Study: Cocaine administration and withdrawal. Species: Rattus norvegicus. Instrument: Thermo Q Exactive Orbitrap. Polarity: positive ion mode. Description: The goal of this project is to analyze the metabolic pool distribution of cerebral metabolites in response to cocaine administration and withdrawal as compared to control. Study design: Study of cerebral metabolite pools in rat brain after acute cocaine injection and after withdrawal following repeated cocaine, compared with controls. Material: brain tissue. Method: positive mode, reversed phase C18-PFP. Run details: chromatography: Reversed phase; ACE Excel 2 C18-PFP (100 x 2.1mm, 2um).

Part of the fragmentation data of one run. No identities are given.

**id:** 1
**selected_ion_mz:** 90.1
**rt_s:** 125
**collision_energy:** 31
61.1 ... 982
62.0 ... 5762
72.1 ... 10000
73.2 ... 814
//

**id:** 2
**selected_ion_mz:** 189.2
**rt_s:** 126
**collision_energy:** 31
132.1 ... 2141
143.1 ... 10000
170.5 ... 630
171.1 ... 5298
//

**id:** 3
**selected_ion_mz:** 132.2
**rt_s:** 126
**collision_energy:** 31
86.1 ... 10000
//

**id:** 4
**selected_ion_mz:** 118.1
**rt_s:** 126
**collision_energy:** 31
72.1 ... 10000
//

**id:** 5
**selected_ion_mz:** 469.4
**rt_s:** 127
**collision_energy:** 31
157.1 ... 6621
185.0 ... 10000
186.1 ... 1082
256.0 ... 1810
419.1 ... 743
423.3 ... 969
448.2 ... 1113
451.5 ... 2627
454.0 ... 810
454.8 ... 572
//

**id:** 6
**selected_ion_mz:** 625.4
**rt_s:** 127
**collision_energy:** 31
419.1 ... 1216
503.5 ... 7305
540.2 ... 1613
563.3 ... 942
564.0 ... 10000
571.7 ... 1273
579.7 ... 1207
607.3 ... 2429
608.0 ... 1609
613.8 ... 886
//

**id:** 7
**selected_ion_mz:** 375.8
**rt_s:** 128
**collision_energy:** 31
157.2 ... 10000
185.1 ... 9937
207.1 ... 4075
235.1 ... 5146
252.6 ... 1729
280.3 ... 1964
330.7 ... 1676
334.9 ... 1798
336.4 ... 2715
358.4 ... 1791
//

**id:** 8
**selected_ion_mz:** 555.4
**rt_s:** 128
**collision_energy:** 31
343.3 ... 724
392.2 ... 483
397.1 ... 755
415.2 ... 1865
445.4 ... 650
472.0 ... 739
472.7 ... 629
478.6 ... 531
537.3 ... 2167
543.4 ... 10000
//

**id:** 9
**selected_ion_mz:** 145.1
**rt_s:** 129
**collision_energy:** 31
85.1 ... 10000
86.2 ... 613
103.1 ... 513
127.1 ... 5225
//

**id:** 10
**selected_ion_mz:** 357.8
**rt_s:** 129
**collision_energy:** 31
196.2 ... 7231
269.2 ... 6196
297.4 ... 3794
298.4 ... 4033
301.3 ... 10000
311.1 ... 3499
339.1 ... 8882
340.2 ... 6963
341.1 ... 3245
349.1 ... 4163
//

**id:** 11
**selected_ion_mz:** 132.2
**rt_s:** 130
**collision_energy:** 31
86.2 ... 10000
//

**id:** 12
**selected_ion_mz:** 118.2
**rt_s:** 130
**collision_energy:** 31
72.1 ... 10000
//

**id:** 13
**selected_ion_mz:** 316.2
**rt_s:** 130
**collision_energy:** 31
270.1 ... 10000
271.1 ... 1337
//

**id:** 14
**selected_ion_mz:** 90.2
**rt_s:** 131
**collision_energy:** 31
61.0 ... 880
62.0 ... 6875
72.1 ... 10000
73.2 ... 1247
//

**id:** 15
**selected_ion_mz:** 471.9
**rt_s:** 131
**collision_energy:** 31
152.2 ... 3044
223.2 ... 10000
224.2 ... 1082
//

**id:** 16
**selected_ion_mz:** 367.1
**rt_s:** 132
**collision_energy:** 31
229.1 ... 1212
331.2 ... 1068
349.1 ... 10000
//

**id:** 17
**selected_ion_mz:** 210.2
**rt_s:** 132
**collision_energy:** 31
191.2 ... 2727
192.1 ... 10000
193.1 ... 3948
//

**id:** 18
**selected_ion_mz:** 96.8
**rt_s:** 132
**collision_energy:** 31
55.1 ... 9473
68.4 ... 704
69.2 ... 10000
79.0 ... 9507
//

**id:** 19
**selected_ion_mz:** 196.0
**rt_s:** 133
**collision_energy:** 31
137.1 ... 4587
154.1 ... 10000
179.2 ... 647
//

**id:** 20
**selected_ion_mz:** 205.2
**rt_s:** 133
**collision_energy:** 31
188.2 ... 10000
//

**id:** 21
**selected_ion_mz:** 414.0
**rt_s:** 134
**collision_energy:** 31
188.1 ... 3171
191.1 ... 605
192.2 ... 1843
193.2 ... 662
205.1 ... 10000
209.1 ... 1592
210.1 ... 9087
//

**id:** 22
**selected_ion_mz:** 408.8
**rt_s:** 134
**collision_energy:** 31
188.1 ... 3042
205.1 ... 10000
//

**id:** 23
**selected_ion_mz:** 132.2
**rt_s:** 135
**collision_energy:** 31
86.1 ... 10000
//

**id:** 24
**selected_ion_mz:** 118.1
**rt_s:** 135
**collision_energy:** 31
72.1 ... 10000
//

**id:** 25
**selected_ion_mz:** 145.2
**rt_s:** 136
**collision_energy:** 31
85.1 ... 10000
86.1 ... 688
103.2 ... 466
118.1 ... 3235
127.1 ... 5073
//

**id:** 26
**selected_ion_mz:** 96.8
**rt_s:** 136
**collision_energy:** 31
55.2 ... 2681
68.5 ... 4722
69.2 ... 10000
79.1 ... 8506
88.6 ... 454
97.0 ... 2465
//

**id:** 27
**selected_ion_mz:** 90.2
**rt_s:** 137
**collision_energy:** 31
60.6 ... 826
61.9 ... 6138
72.1 ... 10000
73.1 ... 956
90.1 ... 434
//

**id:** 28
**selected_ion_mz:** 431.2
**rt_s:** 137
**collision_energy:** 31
157.1 ... 760
175.0 ... 483
203.0 ... 1519
317.2 ... 455
336.0 ... 1180
344.8 ... 1094
349.8 ... 1373
413.3 ... 1111
414.4 ... 1810
419.2 ... 10000
//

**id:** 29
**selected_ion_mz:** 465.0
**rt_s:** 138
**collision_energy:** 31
161.1 ... 472
189.0 ... 1204
395.5 ... 804
438.2 ... 788
444.2 ... 10000
446.3 ... 729
452.9 ... 3047
//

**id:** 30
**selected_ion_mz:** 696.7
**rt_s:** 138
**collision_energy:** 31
544.9 ... 5708
545.6 ... 3457
602.6 ... 3447
622.1 ... 3633
630.8 ... 4026
631.5 ... 2195
640.0 ... 4739
674.3 ... 3208
678.7 ... 3953
687.6 ... 10000
//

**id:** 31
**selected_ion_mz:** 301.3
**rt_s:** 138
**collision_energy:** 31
145.1 ... 4717
159.2 ... 1542
160.2 ... 2233
201.2 ... 5903
202.2 ... 1229
203.2 ... 1304
220.2 ... 2710
229.2 ... 751
244.2 ... 10000
245.2 ... 1925
//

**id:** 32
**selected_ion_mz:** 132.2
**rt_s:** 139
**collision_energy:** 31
86.1 ... 10000
//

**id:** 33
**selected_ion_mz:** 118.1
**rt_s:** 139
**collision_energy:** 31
72.1 ... 10000
//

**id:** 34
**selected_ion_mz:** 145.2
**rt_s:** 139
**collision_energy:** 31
85.1 ... 10000
86.1 ... 670
99.1 ... 455
103.2 ... 506
127.0 ... 5107
//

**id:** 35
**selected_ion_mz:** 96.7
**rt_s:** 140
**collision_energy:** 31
55.2 ... 4084
66.9 ... 710
67.8 ... 1921
69.1 ... 7275
79.2 ... 10000
86.6 ... 549
97.0 ... 1379
//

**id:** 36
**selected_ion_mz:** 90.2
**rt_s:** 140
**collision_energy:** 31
61.3 ... 1641
62.0 ... 3853
72.1 ... 10000
73.2 ... 743
//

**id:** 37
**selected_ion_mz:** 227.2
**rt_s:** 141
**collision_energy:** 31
100.1 ... 561
209.2 ... 10000
//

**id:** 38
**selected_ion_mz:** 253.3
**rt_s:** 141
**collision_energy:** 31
225.3 ... 10000
226.3 ... 708
//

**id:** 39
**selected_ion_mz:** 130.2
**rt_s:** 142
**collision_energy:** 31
57.2 ... 1713
74.1 ... 10000
84.1 ... 530
112.0 ... 411
130.2 ... 4570
//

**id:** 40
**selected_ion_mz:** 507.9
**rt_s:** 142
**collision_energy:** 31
208.1 ... 550
225.1 ... 4211
394.8 ... 467
434.8 ... 500
450.8 ... 583
464.9 ... 1356
484.5 ... 10000
485.4 ... 1074
489.8 ... 626
495.7 ... 3220
//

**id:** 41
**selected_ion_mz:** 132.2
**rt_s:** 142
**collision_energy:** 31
74.1 ... 427
75.1 ... 516
86.1 ... 10000
//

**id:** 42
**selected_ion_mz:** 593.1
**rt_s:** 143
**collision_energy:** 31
215.2 ... 1235
243.1 ... 2515
506.3 ... 4204
512.1 ... 961
528.4 ... 872
546.2 ... 709
574.9 ... 2734
575.7 ... 651
580.9 ... 10000
581.6 ... 5200
//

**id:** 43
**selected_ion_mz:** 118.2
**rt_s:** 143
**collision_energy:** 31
72.1 ... 10000
//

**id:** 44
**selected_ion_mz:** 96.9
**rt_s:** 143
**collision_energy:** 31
55.2 ... 1420
67.2 ... 1148
68.2 ... 829
69.2 ... 10000
79.2 ... 4365
88.1 ... 856
97.1 ... 508
//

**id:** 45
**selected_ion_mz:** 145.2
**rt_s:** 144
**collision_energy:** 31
85.1 ... 10000
86.2 ... 661
103.2 ... 449
127.1 ... 5171
//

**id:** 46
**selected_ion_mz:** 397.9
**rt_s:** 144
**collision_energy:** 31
156.1 ... 3608
157.1 ... 2052
252.1 ... 2229
255.2 ... 2019
318.4 ... 6099
339.8 ... 10000
354.0 ... 9395
358.9 ... 1500
385.8 ... 8887
391.7 ... 7310
//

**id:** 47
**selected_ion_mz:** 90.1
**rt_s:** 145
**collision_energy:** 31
61.3 ... 2487
62.1 ... 4741
72.1 ... 10000
73.0 ... 443
//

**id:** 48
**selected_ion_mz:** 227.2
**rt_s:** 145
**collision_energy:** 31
100.1 ... 582
209.2 ... 10000
//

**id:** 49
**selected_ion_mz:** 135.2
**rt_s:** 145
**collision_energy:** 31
89.1 ... 10000
//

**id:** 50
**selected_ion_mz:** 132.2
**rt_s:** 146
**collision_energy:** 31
86.3 ... 10000
//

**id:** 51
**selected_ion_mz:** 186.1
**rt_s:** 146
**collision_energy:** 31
85.1 ... 2917
110.1 ... 10000
127.1 ... 2198
139.1 ... 1782
140.1 ... 2161
157.2 ... 2649
167.0 ... 9771
168.1 ... 4563
169.0 ... 4111
170.0 ... 1722
//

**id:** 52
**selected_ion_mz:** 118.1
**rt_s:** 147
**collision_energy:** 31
72.2 ... 10000
//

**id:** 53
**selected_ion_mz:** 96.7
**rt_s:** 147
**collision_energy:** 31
55.2 ... 5439
67.2 ... 406
68.1 ... 517
69.1 ... 10000
79.1 ... 9966
//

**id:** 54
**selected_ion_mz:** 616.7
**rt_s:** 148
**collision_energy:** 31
543.0 ... 2269
543.6 ... 2607
549.3 ... 10000
555.1 ... 4634
555.7 ... 1801
593.0 ... 3179
599.0 ... 2385
604.6 ... 5083
605.3 ... 2294
607.2 ... 2969
//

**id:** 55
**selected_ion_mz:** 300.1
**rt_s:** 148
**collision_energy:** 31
283.2 ... 10000
//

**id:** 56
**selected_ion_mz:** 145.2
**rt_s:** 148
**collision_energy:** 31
85.1 ... 10000
86.1 ... 655
99.2 ... 411
103.1 ... 501
127.0 ... 5376
//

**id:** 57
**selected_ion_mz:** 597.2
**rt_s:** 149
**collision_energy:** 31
403.8 ... 1085
452.5 ... 1611
460.6 ... 9648
487.8 ... 3171
488.5 ... 1473
493.0 ... 1271
502.0 ... 10000
525.7 ... 1205
526.5 ... 1492
527.4 ... 2357
//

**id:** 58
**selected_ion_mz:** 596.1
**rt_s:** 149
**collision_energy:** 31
403.8 ... 891
452.4 ... 1736
460.6 ... 10000
488.0 ... 4250
493.0 ... 1678
501.8 ... 6650
502.5 ... 2959
525.9 ... 1541
526.9 ... 1400
586.1 ... 989
//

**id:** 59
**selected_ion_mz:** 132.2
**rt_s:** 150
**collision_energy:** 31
86.2 ... 10000
//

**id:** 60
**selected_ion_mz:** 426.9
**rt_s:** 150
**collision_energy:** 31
129.2 ... 1477
130.1 ... 2021
147.1 ... 4797
253.1 ... 10000
260.2 ... 3577
284.7 ... 2812
334.2 ... 1973
384.8 ... 9014
417.6 ... 2695
418.2 ... 2837
//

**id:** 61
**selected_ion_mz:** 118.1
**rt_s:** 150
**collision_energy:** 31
72.1 ... 10000
//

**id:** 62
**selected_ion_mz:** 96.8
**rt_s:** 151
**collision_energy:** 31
55.1 ... 4866
67.4 ... 1936
68.4 ... 935
69.1 ... 10000
79.1 ... 6831
//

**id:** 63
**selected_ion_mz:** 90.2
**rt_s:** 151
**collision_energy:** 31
61.4 ... 2250
62.1 ... 5103
72.1 ... 10000
73.1 ... 812
//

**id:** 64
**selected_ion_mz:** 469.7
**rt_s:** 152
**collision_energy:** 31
161.2 ... 478
189.1 ... 911
286.2 ... 402
402.4 ... 714
416.4 ... 494
443.0 ... 461
446.3 ... 489
448.9 ... 10000
457.6 ... 3057
//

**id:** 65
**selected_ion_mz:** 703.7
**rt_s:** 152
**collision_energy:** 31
542.9 ... 1958
552.1 ... 10000
575.3 ... 2157
609.4 ... 2910
629.1 ... 3420
638.0 ... 5776
647.0 ... 4836
685.6 ... 4521
694.4 ... 7251
695.1 ... 4194
//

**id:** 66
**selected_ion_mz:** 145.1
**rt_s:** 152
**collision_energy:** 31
85.1 ... 10000
86.1 ... 612
103.2 ... 524
127.1 ... 5088
//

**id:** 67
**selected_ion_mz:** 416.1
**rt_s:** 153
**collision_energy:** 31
343.1 ... 440
399.0 ... 10000
//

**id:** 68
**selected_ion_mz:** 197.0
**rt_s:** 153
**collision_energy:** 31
151.2 ... 753
169.3 ... 591
178.2 ... 1005
179.1 ... 10000
//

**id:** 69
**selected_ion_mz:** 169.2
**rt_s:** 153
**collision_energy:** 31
151.1 ... 10000
152.1 ... 415
//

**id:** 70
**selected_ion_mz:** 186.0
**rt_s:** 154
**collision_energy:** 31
110.1 ... 10000
111.1 ... 1400
167.1 ... 3333
168.1 ... 920
169.1 ... 980
//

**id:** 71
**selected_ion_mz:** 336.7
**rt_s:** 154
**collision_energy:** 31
278.1 ... 1976
290.1 ... 2583
291.2 ... 4456
293.2 ... 1736
295.2 ... 10000
308.1 ... 1310
309.3 ... 2020
318.2 ... 2209
319.2 ... 5605
320.1 ... 2195
//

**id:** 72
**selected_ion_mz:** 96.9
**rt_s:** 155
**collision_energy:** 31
68.3 ... 3286
69.0 ... 10000
97.1 ... 2051
//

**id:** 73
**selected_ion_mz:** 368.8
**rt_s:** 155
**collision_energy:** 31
185.2 ... 10000
323.4 ... 2330
325.2 ... 3701
338.3 ... 7627
339.1 ... 8179
340.2 ... 2617
341.2 ... 5444
350.2 ... 8418
351.1 ... 5947
361.1 ... 5391
//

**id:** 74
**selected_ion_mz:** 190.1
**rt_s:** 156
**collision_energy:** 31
144.2 ... 656
172.0 ... 10000
173.1 ... 788
190.1 ... 2130
//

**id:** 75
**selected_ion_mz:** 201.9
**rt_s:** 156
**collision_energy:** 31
142.1 ... 1498
143.2 ... 10000
156.1 ... 1943
157.2 ... 1265
159.0 ... 8052
160.2 ... 1779
173.2 ... 1267
183.1 ... 4768
184.1 ... 4531
185.1 ... 2849
//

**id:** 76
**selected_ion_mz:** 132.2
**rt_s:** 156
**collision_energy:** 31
86.1 ... 10000
//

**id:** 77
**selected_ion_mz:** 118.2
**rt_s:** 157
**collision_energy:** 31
72.1 ... 10000
//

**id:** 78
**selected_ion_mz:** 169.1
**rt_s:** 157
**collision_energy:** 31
150.1 ... 2585
151.1 ... 10000
//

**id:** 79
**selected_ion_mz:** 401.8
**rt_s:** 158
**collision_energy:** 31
316.2 ... 4434
355.0 ... 3782
356.2 ... 4233
358.3 ... 3354
359.3 ... 4841
382.1 ... 3218
383.2 ... 3052
384.1 ... 8560
385.2 ... 10000
388.6 ... 3396
//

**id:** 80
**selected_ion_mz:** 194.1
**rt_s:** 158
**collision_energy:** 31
152.1 ... 10000
//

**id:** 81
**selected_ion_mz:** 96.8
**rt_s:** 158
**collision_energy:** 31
55.3 ... 2188
67.2 ... 1969
68.9 ... 10000
69.5 ... 441
79.1 ... 5742
97.0 ... 1069
//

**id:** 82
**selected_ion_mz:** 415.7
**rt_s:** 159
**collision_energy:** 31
355.1 ... 2385
356.1 ... 10000
384.9 ... 1436
387.1 ... 815
397.1 ... 4165
398.1 ... 4121
399.1 ... 3105
399.9 ... 1059
405.8 ... 801
406.7 ... 881
//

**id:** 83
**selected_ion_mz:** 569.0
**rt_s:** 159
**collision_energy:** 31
223.1 ... 10000
224.2 ... 1355
447.4 ... 501
511.0 ... 1499
512.1 ... 608
516.9 ... 834
535.8 ... 1000
546.4 ... 508
548.2 ... 593
556.9 ... 950
//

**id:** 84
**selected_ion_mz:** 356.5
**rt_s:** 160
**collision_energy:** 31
147.2 ... 1823
242.3 ... 2683
260.2 ... 4133
269.8 ... 4629
292.2 ... 4465
300.9 ... 2195
325.3 ... 8652
333.8 ... 2815
338.9 ... 4500
347.8 ... 10000
//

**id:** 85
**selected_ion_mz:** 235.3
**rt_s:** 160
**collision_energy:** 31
86.1 ... 10000
//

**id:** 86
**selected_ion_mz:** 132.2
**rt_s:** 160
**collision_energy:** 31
86.2 ... 10000
//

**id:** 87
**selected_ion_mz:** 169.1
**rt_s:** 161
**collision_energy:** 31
150.2 ... 2856
151.1 ... 10000
//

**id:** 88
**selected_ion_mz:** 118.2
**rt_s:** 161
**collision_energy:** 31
72.1 ... 10000
//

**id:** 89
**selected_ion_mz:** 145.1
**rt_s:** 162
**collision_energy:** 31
85.1 ... 10000
86.2 ... 611
103.2 ... 495
127.0 ... 5083
//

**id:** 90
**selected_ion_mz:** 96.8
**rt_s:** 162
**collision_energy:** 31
55.1 ... 3765
67.3 ... 439
68.2 ... 701
69.1 ... 10000
79.2 ... 4275
//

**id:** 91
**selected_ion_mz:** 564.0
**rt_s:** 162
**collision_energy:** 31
237.1 ... 2634
312.2 ... 5083
425.3 ... 5688
462.3 ... 6030
467.9 ... 2756
505.0 ... 9009
510.8 ... 10000
544.0 ... 5947
552.1 ... 4443
555.0 ... 2566
//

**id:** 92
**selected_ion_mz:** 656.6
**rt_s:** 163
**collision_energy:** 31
591.1 ... 527
595.3 ... 2115
596.1 ... 578
623.3 ... 772
637.0 ... 754
643.2 ... 1114
644.3 ... 684
644.9 ... 10000
647.5 ... 1261
//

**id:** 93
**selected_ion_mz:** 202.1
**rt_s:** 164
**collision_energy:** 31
154.1 ... 518
155.1 ... 2827
156.1 ... 10000
157.1 ... 609
185.0 ... 964
//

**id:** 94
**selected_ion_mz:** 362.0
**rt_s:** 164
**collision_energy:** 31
344.1 ... 10000
//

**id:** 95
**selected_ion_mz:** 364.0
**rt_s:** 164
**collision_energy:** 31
345.1 ... 5210
346.1 ... 10000
//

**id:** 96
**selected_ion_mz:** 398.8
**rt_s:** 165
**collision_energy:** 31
199.0 ... 5991
200.0 ... 5435
246.1 ... 6040
314.3 ... 6118
328.4 ... 7100
341.2 ... 10000
352.1 ... 8462
354.3 ... 5845
355.1 ... 4316
381.2 ... 6963
//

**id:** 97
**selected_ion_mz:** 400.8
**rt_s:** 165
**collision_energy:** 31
154.1 ... 788
196.1 ... 731
200.1 ... 10000
201.1 ... 5117
202.1 ... 5356
268.2 ... 741
286.0 ... 759
331.3 ... 1504
341.4 ... 888
382.2 ... 1233
//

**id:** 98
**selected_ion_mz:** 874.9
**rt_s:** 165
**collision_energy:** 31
720.7 ... 3689
793.4 ... 4355
794.0 ... 3550
817.4 ... 3708
823.0 ... 10000
823.7 ... 7021
830.5 ... 4885
836.3 ... 5762
853.2 ... 3591
863.1 ... 7837
//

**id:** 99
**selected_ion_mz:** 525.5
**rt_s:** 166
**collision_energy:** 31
217.2 ... 1176
245.0 ... 2153
416.2 ... 741
427.2 ... 854
476.6 ... 1320
483.9 ... 10000
500.3 ... 574
511.7 ... 8008
514.9 ... 3098
516.0 ... 2079
//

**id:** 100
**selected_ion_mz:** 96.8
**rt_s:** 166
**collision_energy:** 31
55.1 ... 3115
67.2 ... 633
68.1 ... 671
69.0 ... 6963
79.2 ... 10000
//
